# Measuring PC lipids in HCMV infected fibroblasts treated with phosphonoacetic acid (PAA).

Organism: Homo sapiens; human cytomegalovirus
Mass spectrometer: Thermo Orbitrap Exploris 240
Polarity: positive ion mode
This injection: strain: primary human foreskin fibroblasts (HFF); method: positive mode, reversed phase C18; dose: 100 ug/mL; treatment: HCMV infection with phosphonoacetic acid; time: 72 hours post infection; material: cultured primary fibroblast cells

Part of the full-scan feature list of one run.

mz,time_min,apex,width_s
489.313,5.03,6.6e4,7
278.245,5.05,6.0e5,11
532.340,5.05,5.4e5,8
576.417,5.05,3.1e5,21
475.297,5.05,1.2e5,13
492.884,5.05,1.1e5,19
563.405,5.05,8.8e4,16
335.222,5.05,7.5e4,11
534.370,5.07,8.3e4,11
508.376,5.08,5.2e5,11
540.447,5.08,2.1e5,12
326.305,5.08,2.0e5,11
256.046,5.08,1.4e5,51
576.303,5.08,8.5e4,7
423.326,5.08,7.0e4,13
427.357,5.08,6.7e4,6
430.389,5.10,1.9e5,29
783.469,5.10,9.2e4,5
374.363,5.10,8.8e4,9
530.441,5.10,8.3e4,10
526.288,5.11,3.1e5,7
399.308,5.11,3.0e5,8
504.306,5.13,4.3e5,9
251.047,5.13,1.9e5,44
508.340,5.13,1.7e5,11
452.394,5.13,1.6e5,26
336.326,5.13,1.0e5,18
506.420,5.13,9.7e4,11
244.227,5.13,7.6e4,20
492.166,5.13,7.2e4,22
546.353,5.15,3.0e5,10
432.405,5.15,2.4e5,9
433.408,5.15,1.6e5,5
506.360,5.15,1.5e5,11
438.379,5.15,1.5e5,28
397.273,5.15,1.5e5,8
447.347,5.15,1.4e5,8
378.266,5.15,1.0e5,6
682.328,5.15,8.6e4,7
357.384,5.15,8.1e4,17
